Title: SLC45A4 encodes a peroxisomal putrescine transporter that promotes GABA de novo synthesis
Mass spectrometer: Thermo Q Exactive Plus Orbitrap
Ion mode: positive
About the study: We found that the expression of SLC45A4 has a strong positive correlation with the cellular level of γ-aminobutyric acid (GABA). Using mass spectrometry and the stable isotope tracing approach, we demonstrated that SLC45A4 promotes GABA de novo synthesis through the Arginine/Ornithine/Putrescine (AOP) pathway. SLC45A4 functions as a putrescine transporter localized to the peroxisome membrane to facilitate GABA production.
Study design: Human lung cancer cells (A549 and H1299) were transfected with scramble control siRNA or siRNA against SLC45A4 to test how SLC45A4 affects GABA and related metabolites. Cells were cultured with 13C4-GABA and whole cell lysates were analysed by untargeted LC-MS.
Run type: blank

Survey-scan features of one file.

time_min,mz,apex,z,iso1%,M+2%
2.53,195.031,3.1e4,-,-,-
2.53,142.086,2.5e4,-,-,-
2.53,257.099,2.3e4,-,-,-
2.53,182.009,3.1e4,-,-,-
2.53,228.159,2.6e4,-,-,-
2.53,247.153,2.4e4,-,-,-
2.54,238.936,2.5e4,-,-,-
2.54,239.927,2.4e4,-,-,-
2.54,150.063,2.4e4,-,-,-
2.54,103.087,2.3e4,-,-,-
2.55,195.044,3.5e4,-,-,-
2.55,296.170,2.7e4,-,-,-
2.55,502.972,2.5e4,-,-,-
2.55,141.138,2.3e4,-,-,-
2.55,111.117,2.2e4,-,-,-
2.55,112.076,2.7e4,-,-,-
2.55,321.958,2.4e4,-,-,-
2.56,90.055,2.2e4,-,-,-
2.56,203.032,2.9e4,-,-,-
2.56,111.055,2.6e4,-,-,-
2.56,449.336,2.3e4,-,-,-
2.56,140.999,2.1e4,-,-,-
2.57,102.055,2.6e4,-,-,-
2.57,185.117,2.5e4,-,-,-
2.57,238.180,2.5e4,-,-,-
2.58,274.974,2.4e4,-,-,-
2.58,308.206,2.3e4,-,-,-
2.58,554.904,4.9e4,-,-,-
2.58,324.201,2.8e4,-,-,-
2.58,214.179,2.5e4,-,-,-
2.59,164.115,2.9e4,-,-,-
2.59,226.072,2.8e4,-,-,-
2.59,109.101,2.5e4,-,-,-
2.59,167.154,2.2e4,-,-,-
2.59,324.237,2.2e4,-,-,-
2.60,457.958,3.1e4,-,-,-
2.60,227.211,2.8e4,-,-,-
2.60,129.018,2.5e4,-,-,-
2.60,437.345,2.5e4,-,-,-
2.60,156.149,2.2e4,-,-,-
2.60,166.048,2.2e4,-,-,-
2.60,408.285,2.2e4,-,-,-
2.60,181.169,2.2e4,-,-,-
2.61,340.021,3.6e4,-,-,-
2.61,247.153,2.5e4,-,-,-
2.61,201.975,2.2e4,-,-,-
2.61,132.065,3.1e4,-,-,-
2.61,185.045,2.8e4,-,-,-
2.61,422.289,2.6e4,-,-,-
2.61,207.027,2.5e4,-,-,-
2.62,403.232,2.6e4,-,-,-
2.62,209.052,2.5e4,-,-,-
2.63,180.159,2.4e4,-,-,-
2.63,166.107,2.1e4,-,-,-
2.64,91.055,2.1e4,-,-,-
2.64,316.125,3.1e4,-,-,-
2.64,257.099,2.3e4,-,-,-
2.64,304.299,2.3e4,-,-,-
2.64,114.066,2.2e4,-,-,-
2.64,141.065,2.1e4,-,-,-
2.64,202.026,2.1e4,-,-,-
2.65,372.318,2.8e4,-,-,-
2.65,140.107,2.7e4,-,-,-
2.65,226.047,2.7e4,-,-,-
2.65,156.149,2.1e4,-,-,-
2.66,158.117,2.5e4,-,-,-
2.66,323.189,2.2e4,-,-,-
2.67,240.027,2.9e4,-,-,-
2.67,90.055,2.4e4,-,-,-
2.67,142.006,3.1e4,-,-,-
2.67,331.001,2.9e4,-,-,-
2.67,324.041,2.6e4,-,-,-
2.67,80.989,2.5e4,-,-,-
2.67,127.123,2.4e4,-,-,-
2.67,362.982,2.4e4,-,-,-
2.67,286.200,2.1e4,-,-,-
2.68,198.148,2.4e4,-,-,-
2.68,449.336,2.1e4,-,-,-
2.69,164.115,2.4e4,-,-,-
2.69,161.096,2.3e4,-,-,-
2.69,200.164,2.3e4,-,-,-
2.69,168.138,2.2e4,-,-,-
2.69,182.138,2.1e4,-,-,-
2.69,140.999,2.2e4,-,-,-
2.69,218.138,2.1e4,-,-,-
2.70,414.953,4.1e4,-,-,-
2.70,286.248,3.3e4,-,-,-
2.70,316.001,2.9e4,-,-,-
2.70,327.349,2.8e4,-,-,-
2.70,141.138,2.2e4,-,-,-
2.70,204.102,2.1e4,-,-,-
2.71,141.998,4.7e4,-,-,-
2.71,118.068,2.8e4,-,-,-
2.71,300.965,2.7e4,-,-,-
2.71,162.969,2.6e4,-,-,-
2.71,135.080,2.6e4,-,-,-
2.71,237.169,2.5e4,-,-,-
2.71,413.265,2.4e4,-,-,-
2.71,129.018,2.7e4,-,-,-
2.72,397.991,2.5e4,-,-,-
2.72,82.053,2.4e4,-,-,-
2.72,109.101,2.3e4,-,-,-
2.72,286.201,2.3e4,-,-,-
2.72,403.232,2.1e4,-,-,-
2.73,449.336,2.3e4,-,-,-
2.73,422.289,2.1e4,-,-,-
2.73,237.196,2.1e4,-,-,-
2.73,304.284,2.1e4,-,-,-
2.74,280.979,3.8e4,-,-,-
2.74,317.959,2.7e4,-,-,-
2.74,111.055,2.4e4,-,-,-
2.74,384.325,2.4e4,-,-,-
2.74,227.211,2.2e4,-,-,-
2.74,257.959,2.7e4,-,-,-
2.74,285.188,2.3e4,-,-,-
2.74,227.183,2.3e4,-,-,-
2.75,186.185,2.4e4,-,-,-
2.75,408.285,2.4e4,-,-,-
2.75,382.256,2.2e4,-,-,-
2.75,177.148,2.1e4,-,-,-
2.75,198.148,2.1e4,-,-,-
2.75,194.153,2.7e4,-,-,-
2.77,420.278,3.5e4,-,-,-
2.77,155.106,3.4e4,-,-,-
2.77,134.081,2.4e4,-,-,-
2.77,447.346,2.4e4,-,-,-
2.77,308.206,2.4e4,-,-,-
2.77,84.064,2.9e4,-,-,-
2.77,322.258,2.7e4,-,-,-
2.77,283.008,2.6e4,-,-,-
2.78,91.055,2.5e4,-,-,-
2.79,95.061,2.5e4,-,-,-
2.79,90.055,2.3e4,-,-,-
2.80,195.031,2.7e4,-,-,-
2.80,264.180,2.3e4,-,-,-
2.80,112.076,2.2e4,-,-,-
2.80,88.051,2.2e4,-,-,-
2.81,282.190,2.6e4,-,-,-
2.81,184.024,2.1e4,-,-,-
2.81,237.195,2.1e4,-,-,-
2.82,249.169,2.6e4,-,-,-
2.82,80.989,2.3e4,-,-,-
2.82,413.265,2.1e4,-,-,-
2.83,98.060,2.6e4,-,-,-
2.83,316.226,2.5e4,-,-,-
2.83,177.980,2.2e4,-,-,-
2.84,300.965,2.5e4,-,-,-
2.84,420.318,2.2e4,-,-,-
2.85,268.103,2.4e4,-,-,-
2.85,129.018,2.4e4,-,-,-
2.85,262.112,2.4e4,-,-,-
2.85,184.024,2.3e4,-,-,-
2.86,107.070,2.9e4,-,-,-
2.86,228.159,2.8e4,-,-,-
2.86,181.133,2.8e4,-,-,-
2.86,186.148,2.6e4,-,-,-
2.86,134.081,2.6e4,-,-,-
2.86,284.294,2.5e4,-,-,-
2.86,135.080,2.4e4,-,-,-
2.86,257.099,2.3e4,-,-,-
2.86,150.063,2.3e4,-,-,-
2.86,301.983,3.5e4,-,-,-
2.87,327.349,2.6e4,-,-,-
2.87,188.092,2.5e4,-,-,-
2.87,101.116,2.2e4,-,-,-
2.87,437.908,2.1e4,-,-,-
2.88,248.169,2.3e4,-,-,-
2.88,144.102,2.2e4,-,-,-
2.88,229.235,2.6e4,-,-,-
2.88,142.086,2.5e4,-,-,-
2.88,167.154,2.4e4,-,-,-
2.89,161.096,3.0e4,-,-,-
2.89,296.170,3.0e4,-,-,-
2.89,155.117,2.7e4,-,-,-
2.89,140.999,2.2e4,-,-,-
2.90,140.107,2.8e4,-,-,-
2.90,201.975,2.5e4,-,-,-
2.91,326.998,2.1e4,-,-,-
2.91,195.031,2.6e4,-,-,-
2.91,240.027,2.5e4,-,-,-
2.91,323.189,2.5e4,-,-,-
2.91,185.117,2.3e4,-,-,-
2.91,109.101,2.3e4,-,-,-
2.92,222.112,2.5e4,-,-,-
2.93,283.008,2.8e4,-,-,-
2.93,180.159,2.8e4,-,-,-
2.93,91.055,2.6e4,-,-,-
2.93,227.211,2.3e4,-,-,-
2.93,324.237,2.9e4,-,-,-
2.93,249.169,2.7e4,-,-,-
2.93,101.079,2.6e4,-,-,-
2.93,284.294,2.5e4,-,-,-
2.93,202.143,2.2e4,-,-,-
2.93,137.025,2.1e4,-,-,-
2.94,180.995,3.0e4,-,-,-
2.94,135.080,2.5e4,-,-,-
2.94,294.206,2.4e4,-,-,-
2.94,262.112,2.1e4,-,-,-
2.94,254.996,5.2e4,-,-,-
2.94,252.143,2.7e4,-,-,-
